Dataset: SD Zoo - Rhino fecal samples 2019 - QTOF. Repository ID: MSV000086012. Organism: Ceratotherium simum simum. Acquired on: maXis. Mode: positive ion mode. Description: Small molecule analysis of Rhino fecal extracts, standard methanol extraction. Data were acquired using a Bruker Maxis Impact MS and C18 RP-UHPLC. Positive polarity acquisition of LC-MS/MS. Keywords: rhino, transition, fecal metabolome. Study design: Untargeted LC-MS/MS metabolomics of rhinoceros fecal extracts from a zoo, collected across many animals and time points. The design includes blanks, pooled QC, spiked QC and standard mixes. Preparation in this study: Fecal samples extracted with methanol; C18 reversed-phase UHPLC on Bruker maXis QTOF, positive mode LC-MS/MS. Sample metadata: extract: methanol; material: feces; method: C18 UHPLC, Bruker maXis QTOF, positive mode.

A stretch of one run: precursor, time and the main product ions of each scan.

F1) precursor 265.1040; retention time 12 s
220.9818	245
219.9849	281
218.9839	999
200.9731	455
192.9861	189
190.9882	565
182.9627	377
172.9782	202
164.9920	148
162.9939	410
154.9675	200
144.9833	157
138.9732	127
126.9727	140

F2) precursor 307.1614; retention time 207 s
276.0770	59
275.0727	77
265.0865	117
247.0770	999
237.0928	84
231.0764	74
221.0952	58
219.0807	128
191.0861	134
164.0696	124
145.0636	74
136.0742	105
117.0680	54
107.0497	170

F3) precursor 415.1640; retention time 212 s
415.1654	57
281.0927	34
264.0814	64
263.0805	787
246.0724	62
245.0703	999
229.0619	21
228.0622	67
227.0600	457
209.0495	110
189.0438	62
171.0332	31
153.0226	39
123.0421	22

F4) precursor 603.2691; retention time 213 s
433.1768	78
417.1694	63
416.1666	201
415.1642	999
281.0913	47
264.0837	68
263.0807	671
246.0733	67
245.0698	486
228.0623	26
227.0598	245

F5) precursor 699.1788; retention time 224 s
699.1744	151
405.0937	55
391.0703	54
388.0817	228
387.0761	999
370.0630	71
369.0655	319
367.2158	105
361.0944	55
353.1021	77
348.1791	91
343.0890	155
329.1598	58
325.0727	69

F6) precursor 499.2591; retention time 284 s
499.2549	126
386.2730	60
323.1376	120
306.1323	152
305.1280	999
287.1175	712
270.1094	93
269.1058	382
251.0941	97
231.0904	71
195.0993	56
181.0843	75
163.0745	60
123.0429	106

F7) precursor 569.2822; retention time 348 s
569.2805	999
567.2805	48
496.2604	68
309.1689	56
295.1554	63
267.1227	54
239.1223	53
237.1119	52
207.1024	47
197.0805	91
195.1017	72
179.0705	55
137.0590	50
123.0431	196

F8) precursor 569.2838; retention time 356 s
569.2784	999
567.2703	96
510.2582	77
509.2552	120
323.1426	69
267.1190	74
251.1199	101
237.1138	72
209.0765	107
181.0823	113
179.0714	91
137.0560	76
123.0434	80
99.0434	72

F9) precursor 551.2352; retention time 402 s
524.2692	384
523.2773	999
521.2634	444
492.2580	322
309.1332	341
307.1612	353
197.0820	304
181.0829	515
163.0744	333
137.0580	373
125.0601	350
123.0821	387
123.0427	393
109.0642	472

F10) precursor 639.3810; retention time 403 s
639.3774	999
637.3875	75
495.2682	57
451.2297	54
325.1653	58
247.2051	87
237.1129	62
221.1138	54
197.0806	97
179.1084	63
179.0673	68
177.1136	70
133.0860	64
123.0432	69

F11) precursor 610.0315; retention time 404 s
610.0283	999
608.3587	140
608.0203	124
407.2033	69
247.2063	64
197.0827	96
193.0858	62
175.1090	67
144.0764	81
137.0581	118
133.0809	66
123.0433	136
121.0644	111
89.0596	76

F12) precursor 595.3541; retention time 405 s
595.3525	999
593.6826	73
593.4061	40
593.3455	67
539.2657	49
407.2070	54
363.1827	45
351.1819	51
177.1131	80
139.0747	41
133.0862	62
123.0416	58
121.0676	42
89.0615	53

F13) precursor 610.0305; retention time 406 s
610.0300	999
608.3514	67
608.0220	69
351.1790	53
295.1477	55
209.0753	65
197.0799	91
193.0833	68
179.0685	65
137.0609	86
133.0861	72
123.0439	110
121.0650	81
89.0628	60

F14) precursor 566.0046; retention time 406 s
566.0025	999
564.3286	122
563.9958	147
495.2578	77
451.2329	61
323.1505	78
293.1388	72
237.1124	66
223.0974	77
195.1022	67
177.1151	110
133.0867	83
123.0433	65
121.0657	62

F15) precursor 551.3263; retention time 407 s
551.3266	999
549.6602	176
549.3195	229
535.2700	102
525.2857	151
524.2766	165
523.2762	477
495.2785	147
465.2343	133
197.0836	126
133.0882	131
123.0429	100
121.0642	221
89.0587	107

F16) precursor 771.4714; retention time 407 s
771.4676	999
291.2348	33
255.1199	16
247.2073	28
237.1117	22
223.0962	14
197.0810	20
181.0842	20
177.1129	36
165.0910	18
133.0869	59
124.0828	16
123.0437	27
89.0603	21

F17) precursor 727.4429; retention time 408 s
727.4413	999
724.9393	13
495.2641	12
291.2309	16
255.1206	11
247.2082	24
237.1142	17
197.0804	11
177.1121	19
147.0828	12
133.0871	21
123.0429	20
89.0597	19
87.0454	14

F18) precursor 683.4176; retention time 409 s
683.4136	999
680.3970	16
495.2632	11
291.2401	16
247.2080	18
209.0802	12
197.0813	17
181.0859	12
179.0671	12
177.1138	17
166.0903	12
133.0874	37
123.0432	20
89.0608	28

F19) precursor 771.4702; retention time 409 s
771.4691	999
769.4777	29
495.2603	24
309.1264	24
291.2329	30
237.1136	32
223.0929	33
209.0789	45
197.0782	35
195.0979	31
149.0968	25
144.0765	23
133.0865	65
87.0438	24

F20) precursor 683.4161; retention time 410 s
683.4138	999
680.4045	21
247.2090	25
237.1117	15
209.0815	20
197.0817	18
181.0809	18
149.0959	17
144.0768	17
137.0598	15
133.0883	29
123.0426	23
121.0656	30
89.0601	31

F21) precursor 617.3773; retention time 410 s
617.3727	999
558.0187	77
540.0099	359
477.9959	129
475.9980	92
455.9955	70
415.9751	71
413.9814	46
393.9755	89
331.9537	46
289.9490	32
137.0596	36
133.0879	42
121.0654	41

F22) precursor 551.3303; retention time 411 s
551.3331	999
549.3892	49
549.3278	61
524.2781	51
523.2719	155
407.2050	70
237.1110	60
209.0781	48
181.0862	48
137.0566	52
133.0902	48
123.0433	110
121.0651	71
102.0680	83

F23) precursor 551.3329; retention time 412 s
551.3325	999
549.3386	56
549.2354	46
526.2969	55
525.2953	72
523.2766	135
291.2319	65
237.1156	57
165.0915	46
163.0755	64
147.0818	54
133.0865	56
123.0418	73
97.0676	55

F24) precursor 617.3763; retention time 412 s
617.3732	999
558.0241	274
540.0092	794
477.9943	334
476.0002	199
457.9860	65
455.9913	234
415.9642	56
413.9819	97
393.9777	168
373.9685	49
351.9623	53
331.9568	113
133.0868	63

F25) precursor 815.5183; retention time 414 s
815.5195	999
455.2213	11
413.1779	13
369.1962	12
367.1705	11
341.1581	14
253.1163	12
237.1146	27
197.0731	11
195.0994	15
193.0840	13
181.0847	18
137.0592	11
123.0425	35

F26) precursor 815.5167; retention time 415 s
815.5195	999
813.4972	11
813.4194	24
399.2021	21
255.1217	16
237.1107	13
211.0981	24
209.0818	12
197.0792	38
193.0826	19
181.0854	20
177.0920	13
137.0582	14
123.0440	34

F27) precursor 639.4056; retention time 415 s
639.4085	999
367.1867	16
341.1573	16
293.1364	16
281.1425	15
253.1085	23
237.1121	19
209.0807	26
197.0840	18
193.0823	22
139.0733	17
137.0588	27
123.0430	27
111.0805	15

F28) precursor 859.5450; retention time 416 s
859.5488	999
471.2367	37
441.2155	31
385.1911	47
323.1278	32
269.1387	46
255.1258	48
253.1035	43
237.1088	39
211.0942	32
209.0809	34
197.0808	48
137.0590	38
123.0417	57

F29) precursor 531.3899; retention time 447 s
531.3923	999
329.1539	46
285.1347	35
271.1119	67
267.1201	38
256.1270	35
255.1622	38
255.1201	64
251.1265	35
197.0814	72
195.0985	48
179.0685	43
137.0586	81
123.0420	93

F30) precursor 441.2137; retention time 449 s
441.2165	638
439.2303	458
295.1515	413
267.1210	406
255.1217	579
237.1118	836
223.0969	416
209.0816	399
195.0984	527
193.0894	673
179.0691	482
123.0430	999
121.1024	434
97.0663	468

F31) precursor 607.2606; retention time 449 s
607.2565	999
605.3317	155
604.4117	118
580.2757	126
579.2618	249
548.2422	119
547.2430	171
519.2437	205
271.1171	94
269.1443	98
197.0774	229
181.0820	101
137.0584	125
123.0404	104

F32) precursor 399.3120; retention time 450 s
399.3106	999
397.1932	75
237.1098	95
209.0794	125
197.0783	65
183.0666	53
181.0862	53
177.0909	65
123.0807	65
123.0444	131
109.1015	107
107.0861	48
97.0652	84
95.0858	61

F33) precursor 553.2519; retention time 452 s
553.2497	295
551.2700	999
535.2342	32
526.2535	35
525.2530	46
523.2792	38
510.2661	34
509.2577	57
491.2509	29
481.2610	30
479.2497	74
478.2393	149
181.0863	37
123.0426	42

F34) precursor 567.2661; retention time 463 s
567.2638	999
565.2821	91
565.2530	92
549.2555	79
540.2699	79
539.2670	166
538.2722	49
524.2728	107
524.2479	100
523.2713	248
495.2807	115
477.2648	46
123.0823	53
123.0415	71

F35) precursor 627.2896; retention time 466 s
627.2852	999
625.2706	247
583.2936	133
568.2679	252
567.2650	349
565.2523	107
541.2800	164
540.2764	460
539.2665	136
538.2639	162
523.2729	162
495.2778	134
468.2556	98
453.2309	91

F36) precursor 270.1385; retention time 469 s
261.1310	114
252.1286	169
240.1264	999
231.1192	260
230.0952	103
218.1327	96
218.0955	95
210.1152	187
203.1064	387
202.0989	133
196.0990	290
195.0914	174
188.0868	144
182.0857	121

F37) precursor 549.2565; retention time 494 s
549.2532	999
523.2735	32
522.2627	44
521.2581	96
505.2625	39
504.2523	48
503.2434	114
490.2443	37
489.2353	58
478.2401	42
477.2260	52
476.2230	93
197.0801	31
123.0424	86

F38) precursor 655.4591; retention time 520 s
655.4577	999
653.4421	209
369.1943	124
365.1970	86
311.1447	115
309.1731	87
255.1195	95
237.1121	222
223.0929	135
209.0794	108
195.1016	116
179.0695	119
123.0794	90
123.0420	110

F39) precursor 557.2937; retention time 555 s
311.1494	223
295.1515	295
255.1219	382
251.1257	225
237.1098	355
235.1282	225
223.0965	210
221.1152	244
209.0809	285
197.0816	358
195.1018	230
181.0853	499
137.0576	326
123.0429	999

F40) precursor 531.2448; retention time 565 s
529.4268	300
529.2657	207
271.1150	228
267.1220	228
255.1210	477
251.1252	231
237.1118	334
211.0949	287
209.0793	237
197.0775	319
195.0992	323
181.0833	289
137.0581	345
123.0418	999

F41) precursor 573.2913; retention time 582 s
329.1570	369
313.1618	280
295.1556	287
269.1365	300
255.1203	443
237.1101	360
223.0963	297
209.0806	299
197.0799	378
195.0999	418
183.0638	333
181.0847	540
137.0571	414
123.0418	999

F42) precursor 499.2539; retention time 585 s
499.2548	290
295.1507	293
255.1204	357
251.1253	378
237.1110	906
235.1309	299
223.0946	347
197.0797	328
195.0993	437
193.0845	395
181.0844	760
179.0674	375
137.0583	351
123.0417	999

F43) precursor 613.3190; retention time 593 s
611.3116	290
369.1910	263
329.1590	265
313.1638	255
311.1497	279
295.1518	349
255.1201	384
237.1122	420
209.0804	418
197.0793	343
181.0845	694
179.0676	301
137.0576	336
123.0423	999

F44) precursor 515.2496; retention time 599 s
513.2708	247
267.1220	261
255.1214	419
251.1276	328
237.1101	701
223.0941	331
197.0793	498
195.0999	517
193.0823	248
183.0622	309
181.0840	523
137.0584	501
123.0419	999
121.0641	371

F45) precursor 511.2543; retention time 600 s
509.2472	180
325.1640	175
267.1230	269
251.1266	327
237.1122	531
235.1311	221
223.0949	205
209.0787	432
197.0798	286
195.0993	311
193.0838	355
181.0843	351
163.0739	252
123.0423	999

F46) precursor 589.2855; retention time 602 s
587.5035	386
329.1595	480
311.1479	277
295.1549	269
283.1157	209
255.1225	432
237.1111	318
209.0811	194
197.0794	439
195.0992	252
193.0828	376
181.0828	542
137.0570	486
123.0418	999

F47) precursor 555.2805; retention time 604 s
553.2963	347
267.1212	356
253.1030	397
251.1273	367
237.1094	583
223.0951	341
209.0793	409
197.0790	547
195.0999	406
193.0848	394
181.0834	884
177.0870	349
137.0599	450
123.0415	999

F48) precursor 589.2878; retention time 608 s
587.5089	351
329.1576	447
311.1491	293
295.1542	294
255.1221	523
251.1279	259
237.1116	519
223.0961	270
197.0801	596
195.0986	297
193.0822	342
181.0843	552
137.0576	624
123.0416	999

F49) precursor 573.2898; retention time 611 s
329.1572	446
313.1641	278
295.1529	336
255.1216	517
237.1086	340
235.1308	333
209.0796	344
197.0784	471
195.0989	361
193.0845	305
183.0648	294
181.0848	426
137.0577	431
123.0427	999

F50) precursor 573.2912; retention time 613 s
571.4826	269
311.1467	332
295.1545	348
255.1228	546
237.1105	429
211.0942	332
209.0792	370
197.0791	525
195.1002	466
193.0857	336
181.0847	803
179.0686	289
137.0577	561
123.0428	999

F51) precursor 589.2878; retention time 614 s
587.4413	260
329.1603	503
313.1612	265
269.1358	270
267.1194	337
255.1205	630
237.1111	348
223.0958	249
197.0793	546
195.1000	451
181.0851	553
179.0681	258
137.0577	730
123.0418	999

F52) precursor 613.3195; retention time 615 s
613.3193	376
329.1606	438
311.1436	355
295.1552	420
255.1211	454
253.1054	380
237.1104	439
209.0773	382
197.0801	732
195.0984	370
193.0835	369
181.0852	455
137.0584	657
123.0420	999

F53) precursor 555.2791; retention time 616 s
553.2887	331
295.1517	304
255.1224	464
251.1258	402
237.1115	999
235.1322	489
223.0937	330
209.0768	298
197.0792	441
195.1004	377
193.0852	340
181.0845	727
137.0579	559
123.0423	850

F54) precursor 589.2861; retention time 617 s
587.5006	353
329.1599	608
311.1455	280
269.1382	246
255.1218	585
237.1120	321
235.1331	250
211.0963	270
209.0788	312
197.0795	539
195.0998	446
181.0851	670
137.0581	476
123.0423	999

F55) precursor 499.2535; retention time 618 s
497.2696	347
309.1671	293
295.1514	475
255.1212	635
251.1252	317
237.1102	790
235.1300	289
209.0800	306
197.0788	527
195.0996	399
193.0847	465
181.0849	905
137.0581	488
123.0426	999

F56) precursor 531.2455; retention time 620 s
529.4554	259
255.1199	748
237.1107	275
223.0946	241
211.0941	343
209.0800	314
197.0787	578
195.0988	289
193.0837	310
183.0638	275
181.0836	469
179.0688	368
137.0586	296
123.0423	999

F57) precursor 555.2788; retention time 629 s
553.2982	288
295.1544	447
237.1104	946
235.1309	279
223.0952	336
209.0802	505
197.0790	453
195.1003	635
193.0865	391
181.0853	999
179.0687	288
163.0725	301
137.0572	531
123.0424	946

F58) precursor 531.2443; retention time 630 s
529.4194	225
271.1164	224
255.1215	556
251.1274	231
211.0957	323
209.0784	268
197.0791	611
195.1009	356
193.0839	231
183.0640	212
181.0825	385
179.0679	238
137.0585	497
123.0424	999

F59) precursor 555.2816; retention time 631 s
307.1523	322
295.1535	547
255.1203	324
253.1040	339
251.1273	324
237.1120	468
235.1322	478
209.0771	394
197.0797	502
195.1006	469
193.0846	524
181.0836	565
179.0695	363
123.0424	999

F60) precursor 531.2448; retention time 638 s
283.1153	301
267.1196	254
255.1219	584
237.1112	350
211.0956	245
209.0803	365
197.0790	534
195.1014	307
193.0828	233
183.0653	210
181.0848	561
179.0687	219
137.0575	504
123.0424	999

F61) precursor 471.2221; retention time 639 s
469.2334	294
281.1353	290
267.1260	261
237.1110	372
223.0956	314
221.1153	259
209.0799	707
197.0782	377
195.1003	233
193.0849	313
183.0623	270
181.0838	637
137.0571	523
123.0423	999

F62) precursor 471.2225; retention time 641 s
281.1373	250
267.1197	275
237.1114	319
223.0940	432
209.0788	721
207.1015	248
197.0792	520
195.1008	235
193.0856	422
181.0844	530
179.1071	210
179.0693	280
137.0589	316
123.0425	999

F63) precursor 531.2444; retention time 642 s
529.4255	362
329.1600	237
255.1227	466
237.1113	355
223.0949	313
211.0949	422
209.0792	514
197.0799	999
195.0995	418
183.0626	279
181.0844	558
179.0695	375
137.0580	788
123.0424	996

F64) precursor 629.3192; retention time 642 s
341.1595	340
329.1599	760
313.1608	436
311.1479	423
255.1213	704
237.1118	579
209.0797	456
197.0791	847
195.1021	525
193.0834	330
181.0835	615
179.0690	359
137.0582	686
123.0422	999

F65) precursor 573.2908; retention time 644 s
573.2896	334
329.1576	473
295.1519	301
255.1222	414
237.1116	397
223.0952	294
211.0958	293
197.0797	496
195.1000	391
183.0630	214
181.0846	539
179.0711	223
137.0577	334
123.0426	999

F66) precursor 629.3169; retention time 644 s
369.1881	365
329.1589	638
323.1483	421
311.1481	472
267.1244	369
255.1207	372
237.1108	557
209.0780	421
197.0788	736
195.0994	511
193.0839	367
181.0836	565
137.0585	619
123.0413	999

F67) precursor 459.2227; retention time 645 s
329.1603	324
269.1375	376
255.1198	672
237.1099	186
223.0975	203
197.0805	472
195.1003	415
193.0844	287
183.0622	527
181.0845	433
179.0676	270
137.0577	708
123.0427	999
121.0626	357

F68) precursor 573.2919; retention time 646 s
329.1582	441
295.1541	401
293.1392	310
269.1368	299
255.1210	591
253.1426	349
237.1107	464
223.0950	332
209.0807	493
197.0799	498
195.1006	612
181.0839	781
137.0577	548
123.0421	999

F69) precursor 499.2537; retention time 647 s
499.2545	366
369.1884	390
295.1534	624
255.1228	544
251.1260	333
237.1111	775
223.0941	364
209.0806	371
197.0809	398
195.0995	565
193.0858	366
181.0848	717
137.0582	518
123.0426	999

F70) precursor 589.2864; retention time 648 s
329.1573	410
271.1141	277
255.1223	493
251.1274	302
237.1086	318
235.1326	286
209.0775	399
197.0785	566
195.0996	340
183.0639	303
181.0843	559
179.0701	260
137.0572	462
123.0422	999

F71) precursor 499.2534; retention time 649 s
497.2722	274
295.1545	370
255.1229	384
251.1268	277
237.1115	590
235.1325	345
223.0967	291
209.0806	284
195.1001	503
181.0837	697
179.1038	285
179.0684	295
137.0572	388
123.0420	999

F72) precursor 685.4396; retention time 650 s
685.4390	999
385.1863	46
329.1575	88
311.1489	51
267.1225	46
255.1233	60
237.1101	70
211.0958	46
209.0785	67
197.0783	50
195.1010	56
181.0854	108
137.0573	80
123.0422	133

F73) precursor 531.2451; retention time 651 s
529.4194	182
343.1725	198
267.1200	161
255.1213	489
237.1142	306
211.0966	293
209.0787	175
197.0795	585
195.0999	282
193.0837	282
181.0858	323
179.0707	168
137.0576	690
123.0426	999

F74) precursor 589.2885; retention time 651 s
329.1587	623
267.1215	301
255.1216	488
251.1270	243
237.1103	426
209.0804	391
197.0795	648
195.1000	446
193.0853	302
183.0631	315
181.0851	431
179.0685	280
137.0573	409
123.0420	999

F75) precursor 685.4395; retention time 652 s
685.4387	999
385.1862	39
329.1596	35
325.1618	34
295.1517	32
267.1200	31
255.1213	50
237.1116	36
209.0784	40
197.0804	40
195.1002	37
181.0859	34
137.0582	34
123.0419	84

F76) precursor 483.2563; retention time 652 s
483.2545	281
481.2453	379
295.1507	407
237.1099	624
235.1330	380
223.0961	346
209.0804	434
197.0784	297
195.1001	361
193.0844	215
181.0846	672
179.0702	415
137.0584	448
123.0419	999

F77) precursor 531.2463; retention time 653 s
529.4238	298
267.1260	378
255.1203	657
251.1303	273
237.1078	301
211.0960	309
209.0823	300
197.0804	744
195.0993	292
193.0856	229
181.0847	568
179.0676	271
137.0573	512
123.0423	999

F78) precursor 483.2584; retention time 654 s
481.2772	404
295.1513	649
293.1375	344
237.1100	994
235.1296	370
223.0951	522
209.0807	488
197.0791	467
195.0995	598
193.0845	374
181.0836	669
179.0691	476
163.0744	358
123.0426	999

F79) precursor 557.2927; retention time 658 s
557.2921	320
311.1474	431
295.1524	426
255.1202	387
237.1104	499
223.0952	326
211.0956	288
209.0779	448
197.0779	326
195.0984	416
181.0833	601
179.0671	332
137.0576	400
123.0426	999

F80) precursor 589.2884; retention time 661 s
587.4779	289
329.1593	552
269.1368	301
255.1220	636
251.1264	343
237.1114	671
211.0947	329
209.0808	296
197.0795	557
195.0999	428
181.0843	669
179.0699	302
137.0589	522
123.0431	999

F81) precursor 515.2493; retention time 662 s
325.1649	284
255.1207	460
237.1106	699
235.1322	321
209.0790	344
197.0797	403
195.0993	326
193.0851	267
183.0626	323
181.0838	720
179.0680	323
177.0894	289
137.0580	655
123.0418	999

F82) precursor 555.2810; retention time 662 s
553.2959	382
311.1474	494
295.1533	458
255.1216	453
237.1113	666
209.0795	470
197.0797	407
195.0998	524
193.0841	462
181.0832	794
179.1042	364
179.0688	388
137.0572	508
123.0423	999

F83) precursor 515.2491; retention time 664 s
513.2659	253
311.1473	243
267.1215	318
255.1213	586
251.1271	357
237.1099	672
209.0777	440
197.0785	612
195.0998	522
183.0636	330
181.0839	657
179.0674	287
137.0584	685
123.0413	999

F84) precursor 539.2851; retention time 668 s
299.3068	208
295.1538	181
283.2842	208
282.2809	999
281.2953	189
237.1101	165
235.1284	109
223.0961	94
221.1152	98
197.0782	99
195.0993	165
181.0833	169
179.0682	109
123.0419	257

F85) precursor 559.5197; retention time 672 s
559.5193	999
557.4172	14
557.2961	13
311.1490	16
295.1540	18
255.1203	27
237.1101	27
223.0956	24
211.0942	18
197.0788	39
195.0991	27
181.0837	54
137.0589	27
123.0424	60

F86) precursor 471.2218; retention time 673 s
469.2457	300
341.1598	241
281.1380	330
267.1202	312
255.1216	330
251.1254	265
237.1106	395
223.0954	488
211.0942	338
209.0797	658
207.0996	246
193.0834	262
181.0845	587
123.0425	999

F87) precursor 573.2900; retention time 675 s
571.3026	333
329.1561	519
311.1459	268
295.1537	348
255.1206	535
251.1269	267
237.1109	639
211.0932	266
197.0778	592
195.1005	487
193.0849	401
181.0839	609
137.0570	460
123.0421	999

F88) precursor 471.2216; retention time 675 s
283.1147	235
281.1339	216
267.1202	291
255.1189	334
237.1111	339
223.0961	300
209.0785	656
207.0977	202
197.0804	289
195.0987	286
193.0840	259
181.0832	450
137.0580	290
123.0425	999

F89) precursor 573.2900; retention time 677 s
329.1593	452
295.1571	374
267.1197	268
255.1232	363
251.1257	273
237.1114	586
223.0958	260
209.0786	329
197.0786	518
195.0998	526
181.0840	797
179.0676	270
137.0583	532
123.0425	999

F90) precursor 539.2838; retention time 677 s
539.2791	202
537.2714	178
299.3066	302
295.1515	268
283.2842	367
282.2811	999
281.2987	196
237.1113	447
235.1335	161
223.0939	163
209.0801	255
195.0980	222
181.0828	332
123.0421	493

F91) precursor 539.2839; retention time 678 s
299.3065	168
295.1529	206
283.2845	193
282.2809	999
281.2959	216
251.1259	179
237.1096	399
223.0941	222
209.0794	186
195.0997	223
193.0855	185
181.0847	292
177.0886	181
123.0423	452
